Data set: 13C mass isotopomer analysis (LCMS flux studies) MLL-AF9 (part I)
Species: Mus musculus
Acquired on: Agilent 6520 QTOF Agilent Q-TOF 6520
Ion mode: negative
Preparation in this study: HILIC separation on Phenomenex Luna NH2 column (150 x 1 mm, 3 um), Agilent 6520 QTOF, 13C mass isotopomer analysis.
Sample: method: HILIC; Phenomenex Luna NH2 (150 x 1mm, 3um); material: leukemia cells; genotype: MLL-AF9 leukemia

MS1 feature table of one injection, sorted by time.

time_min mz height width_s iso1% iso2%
32.47 443.232 3.0e3 42 - -
32.49 248.043 1.4e3 58 - -
32.49 688.613 1.3e3 13 - -
32.50 688.606 1.5e3 20 - -
32.50 314.905 1.3e3 35 - -
32.52 519.272 1.7e3 29 - -
32.55 465.145 4.7e3 32 - -
32.55 687.606 2.3e3 6 - -
32.55 525.140 1.3e3 85 - -
32.57 775.558 1.7e3 63 - -
32.57 779.582 1.4e3 195 - -
32.59 331.103 2.0e3 10 - -
32.59 504.097 1.8e3 304 - -
32.59 388.130 1.6e3 224 - -
32.59 539.322 1.2e3 56 - -
32.60 330.918 3.0e3 193 - -
32.62 793.561 1.9e3 30 - -
32.62 702.517 1.5e3 6 - -
32.62 400.053 1.5e3 32 - -
32.65 736.529 2.9e3 106 - -
32.65 331.097 1.6e3 20 - -
32.65 600.454 1.2e3 20 - -
32.67 445.224 1.9e3 21 - -
32.67 629.531 1.6e3 21 - -
32.67 389.306 1.5e3 205 - -
32.67 347.089 1.5e3 55 - -
32.67 688.600 1.2e3 5 - -
32.69 121.029 1.3e3 91 - -
32.72 345.089 3.5e3 100 - -
32.72 778.579 2.6e3 154 - -
32.74 676.497 1.7e3 48 - -
32.75 400.049 1.4e3 7 - -
32.75 824.568 1.3e3 5 - -
32.77 359.114 1.2e3 6 - -
32.79 289.056 2.3e3 17 - -
32.79 655.556 1.6e3 172 - -
32.82 466.171 1.7e3 8 - -
32.82 678.549 1.4e3 16 - -
32.82 519.265 1.3e3 10 - -
32.84 259.922 1.6e3 14 - -
32.84 260.918 1.5e3 42 - -
32.84 833.638 1.3e3 71 - -
32.85 863.651 2.1e3 153 - -
32.85 627.460 1.8e3 68 - -
32.85 630.541 1.7e3 92 - -
32.87 171.139 1.5e3 10 - -
32.89 311.166 1.8e3 74 - -
32.89 331.102 1.6e3 18 - -
32.89 703.512 1.4e3 21 - -
32.89 314.904 1.2e3 28 - -
32.90 626.463 1.4e3 72 - -
32.90 400.051 1.3e3 60 - -
32.92 443.231 3.1e3 36 - -
32.95 276.931 1.2e3 35 - -
32.95 328.034 1.2e3 38 - -
32.97 823.578 3.0e3 19 - -
32.99 657.539 2.8e3 49 - -
32.99 261.056 2.3e3 152 - -
33.00 625.459 3.2e3 88 - -
33.00 330.080 1.8e3 65 - -
33.00 702.515 1.4e3 61 - -
33.00 325.184 1.3e3 25 - -
33.04 445.229 1.7e3 57 - -
33.07 232.923 1.9e3 126 - -
33.07 824.543 1.3e3 8 - -
33.07 444.239 1.2e3 41 - -
33.09 210.933 1.3e3 10 - -
33.10 331.098 1.6e3 34 - -
33.14 401.047 1.8e3 79 - -
33.15 657.533 2.6e3 11 - -
33.15 665.530 1.5e3 137 - -
33.19 755.553 2.5e3 127 - -
33.19 141.015 1.2e3 9 - -
33.20 466.148 1.7e3 10 - -
33.20 271.153 1.4e3 86 - -
33.22 172.956 3.9e3 169 - -
33.22 393.278 1.6e3 105 - -
33.24 285.096 3.4e3 14 - -
33.25 345.089 3.1e3 93 - -
33.25 832.634 2.3e3 134 - -
33.25 215.032 1.3e3 89 - -
33.27 700.589 1.4e3 52 - -
33.27 830.607 1.3e3 40 - -
33.29 860.643 1.3e3 41 - -
33.30 347.090 1.7e3 21 - -
33.30 676.496 1.4e3 91 - -
33.34 824.517 1.9e3 18 - -
33.34 644.593 1.2e3 61 - -
33.35 129.091 1.6e3 59 - -
33.35 259.922 1.3e3 14 - -
33.39 807.593 1.6e3 66 - -
33.39 407.155 1.4e3 73 - -
33.39 690.513 1.2e3 72 - -
33.44 703.518 1.5e3 21 - -
33.47 658.563 2.1e3 33 - -
33.49 466.150 1.7e3 19 - -
33.49 517.270 1.6e3 28 - -
33.49 892.621 1.3e3 9 - -
33.50 821.602 3.1e3 39 - -
33.52 822.592 2.7e3 32 - -
33.52 667.594 2.1e3 183 - -
33.54 345.087 3.0e3 10 - -
33.54 332.915 1.3e3 24 - -
33.55 517.277 1.4e3 16 - -
33.57 465.147 4.6e3 82 - -
33.59 271.149 1.6e3 9 - -
33.59 259.919 1.5e3 44 - -
33.59 593.131 1.2e3 29 - -
33.64 832.635 2.2e3 63 - -
33.64 329.092 2.2e3 200 - -
33.64 678.549 1.5e3 53 - -
33.64 703.511 1.2e3 10 - -
33.67 657.539 2.8e3 32 - -
33.69 675.336 1.6e3 124 - -
33.70 775.553 1.3e3 7 - -
33.72 359.116 1.3e3 88 - -
33.72 210.931 1.3e3 43 - -
33.72 215.031 1.2e3 70 - -
33.74 795.561 1.2e3 6 - -
33.75 523.108 1.7e3 122 - -
33.77 443.232 2.5e3 29 - -
33.77 890.639 2.3e3 76 - -
33.79 331.097 1.4e3 23 - -
33.80 826.497 1.4e3 12 - -
33.84 657.531 3.0e3 69 - -
33.85 249.974 1.3e3 72 - -
33.89 603.475 2.7e3 69 - -
33.90 525.141 1.5e3 99 38 -
33.90 678.550 1.4e3 46 - -
33.94 629.514 1.8e3 26 - -
33.99 658.553 1.5e3 6 - -
34.07 820.606 3.5e3 23 - -
34.07 466.148 1.8e3 13 - -
34.07 840.501 1.3e3 26 - -
34.09 830.613 1.6e3 64 - -
34.10 251.032 1.3e3 22 - -
34.14 629.512 2.0e3 7 - -
34.14 311.166 1.4e3 56 - -
34.14 606.478 1.3e3 8 - -
34.15 825.505 1.4e3 86 - -
34.15 516.153 1.2e3 32 - -
34.17 465.156 4.4e3 8 - -
34.17 517.279 1.5e3 6 - -
34.20 331.102 1.3e3 16 - -
34.22 658.558 1.7e3 20 - -
34.22 121.029 1.4e3 53 - -
34.24 289.059 2.5e3 69 - -
34.24 443.239 2.2e3 12 - -
34.25 271.154 1.2e3 32 - -
34.29 330.916 2.2e3 11 - -
34.29 347.090 1.3e3 66 - -
34.29 330.079 1.2e3 36 - -
34.30 466.145 1.8e3 13 - -
34.30 407.153 1.3e3 13 - -
34.37 443.231 2.4e3 22 - -
34.37 863.655 1.6e3 34 - -
34.40 629.510 2.0e3 8 - -
34.40 445.230 1.4e3 21 - -
34.45 666.300 1.3e3 50 - -
34.47 826.504 1.4e3 48 - -
34.47 830.609 1.3e3 17 - -
34.55 326.032 1.7e3 9 - -
34.55 860.639 1.4e3 63 - -
34.57 331.100 1.4e3 38 - -
34.57 504.097 1.3e3 49 - -
34.59 773.148 1.5e3 8 - -
34.62 465.154 4.5e3 25 - -
34.65 679.536 1.7e3 104 - -
34.69 745.557 1.3e3 25 - -
34.74 443.237 2.2e3 9 - -
34.79 259.920 1.6e3 55 - -
34.80 466.145 1.8e3 10 - -
34.82 658.562 2.0e3 12 - -
34.89 851.659 1.3e3 142 - -
34.90 443.231 2.4e3 4 - -
